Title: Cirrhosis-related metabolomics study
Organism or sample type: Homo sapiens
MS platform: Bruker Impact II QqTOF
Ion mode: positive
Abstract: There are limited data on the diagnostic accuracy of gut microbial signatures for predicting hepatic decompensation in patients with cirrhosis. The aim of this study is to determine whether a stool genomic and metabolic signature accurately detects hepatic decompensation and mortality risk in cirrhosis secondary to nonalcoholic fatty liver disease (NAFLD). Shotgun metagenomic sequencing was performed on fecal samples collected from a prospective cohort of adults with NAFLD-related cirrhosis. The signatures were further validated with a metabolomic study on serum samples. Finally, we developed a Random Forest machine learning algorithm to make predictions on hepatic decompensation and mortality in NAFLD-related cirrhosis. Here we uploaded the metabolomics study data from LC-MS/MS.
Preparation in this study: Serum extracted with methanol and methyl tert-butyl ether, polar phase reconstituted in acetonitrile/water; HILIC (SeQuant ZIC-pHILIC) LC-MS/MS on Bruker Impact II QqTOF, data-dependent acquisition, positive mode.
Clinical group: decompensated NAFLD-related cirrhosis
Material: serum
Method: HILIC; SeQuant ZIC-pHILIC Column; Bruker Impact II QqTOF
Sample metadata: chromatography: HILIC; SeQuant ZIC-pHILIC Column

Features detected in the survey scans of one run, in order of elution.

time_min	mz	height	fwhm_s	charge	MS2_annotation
8.96	214.092	3.9e3	30	-
8.96	107.050	3.0e3	18	-
9.01	212.096	7.0e4	30	-	C7H18NO4S+
9.01	484.185	6.1e3	18	1
9.05	116.071	1.8e6	15	1	C5H10NO2+
9.05	70.065	1.2e5	12	1
9.05	813.851	1.9e4	12	2
9.05	231.134	1.7e4	12	1	C10H19N2O4+
9.05	327.158	1.3e4	18	1
9.10	756.319	5.2e3	12	2
9.15	180.087	4.8e4	15	1
9.15	163.061	3.4e4	32	-
9.15	145.050	1.6e4	30	-
9.15	698.787	1.2e4	15	2
9.15	707.301	1.2e4	15	2
9.15	127.039	7.4e3	35	-
9.15	85.028	5.7e3	35	-
9.15	781.327	3.6e3	24	2
9.20	148.097	9.6e3	12	-
9.20	213.099	6.7e3	32	-
9.20	178.054	4.7e3	15	-
9.20	221.093	3.0e3	15	-
9.25	150.059	5.5e5	15	1
9.25	133.032	1.4e5	15	1
9.25	104.053	9.6e4	15	1
9.25	102.055	1.1e4	15	-
9.25	758.571	7.1e3	27	1	PC 34:2, C42H80NO8P [M+H]+
9.25	838.858	5.9e3	23	2
9.25	773.813	4.1e3	12	-
9.25	764.334	3.9e3	15	2
9.25	341.175	3.6e3	12	-
9.25	136.044	3.5e3	12	-
9.30	130.087	3.1e5	12	1
9.30	119.017	1.1e4	12	-
9.30	84.081	9.4e3	12	-
9.30	115.051	6.4e3	15	-
9.30	279.101	3.0e3	18	-
9.35	189.124	3.2e4	12	1
9.35	133.061	1.2e4	18	1
9.35	165.077	3.8e3	9	-
9.40	132.103	5.8e5	18	1
9.40	86.096	2.3e5	18	1
9.40	209.093	3.7e4	12	1	Kynurenine, C10H12N2O3 [M+H]+
9.40	192.066	1.4e4	12	1
9.40	223.093	1.3e4	12	-	C7H15N2O6+
9.40	229.119	9.5e3	18	1
9.40	456.333	8.2e3	27	1
9.40	703.576	7.0e3	45	1
9.40	760.584	4.6e3	30	1
9.40	663.270	4.2e3	21	2
9.40	728.815	4.0e3	9	2
9.40	94.065	3.7e3	15	-
9.45	166.073	2.4e4	12	-
9.45	711.351	1.4e4	12	1
9.45	134.082	6.3e3	12	-
9.45	430.317	6.1e3	12	-
9.45	312.166	5.7e3	18	-
9.45	426.358	5.4e3	18	-
9.45	398.327	3.2e3	12	-
9.45	400.343	3.0e3	12	-
9.45	873.404	2.9e3	15	1
9.50	182.082	1.3e6	12	1	C9H12NO3+
9.50	205.098	5.6e5	12	1	C11H13N2O2+
9.50	118.087	4.0e5	9	1	C5H12NO2+
9.50	188.071	3.1e5	12	-
9.50	165.055	2.6e5	12	-
9.50	136.076	1.9e5	12	-
9.50	72.081	1.4e5	9	-
9.50	585.272	7.2e4	12	1
9.50	143.082	9.6e3	12	-
9.50	370.296	8.0e3	12	-
9.50	241.155	6.8e3	12	1
9.50	368.280	6.0e3	9	-
9.50	630.273	5.8e3	12	-
9.50	600.290	4.9e3	9	-
9.50	148.045	4.1e3	15	-
9.50	258.111	3.8e3	12	-
9.50	146.082	2.9e3	12	-
9.55	114.067	1.4e6	9	-	C4H8N3O+
9.55	246.207	2.3e5	9	-	C13H28NO3+
9.55	198.098	1.6e5	12	1
9.55	229.155	4.0e4	9	1
9.55	104.071	2.4e4	9	-
9.55	358.368	8.8e3	9	-
9.55	299.140	7.3e3	15	-
9.55	181.091	5.9e3	12	-
9.55	314.342	4.9e3	15	-
9.55	298.347	3.8e3	9	-
9.60	124.088	1.4e4	12	-
9.60	162.077	6.1e3	15	-
9.60	143.119	2.8e3	18	-
9.65	132.077	4.5e5	15	1
9.65	104.107	3.4e5	9	1
9.74	129.067	7.4e4	14	1	C5H9N2O2+
9.79	191.103	5.6e3	11	-	C7H15N2O4+
9.79	383.116	4.6e3	17	1
9.84	90.055	2.3e5	12	1
9.84	180.087	6.3e4	17	-	C6H14NO5+
9.84	163.061	3.7e4	26	1
9.84	166.054	2.1e4	14	-	Methionine sulfoxide, C5H11NO3S [M+H]+
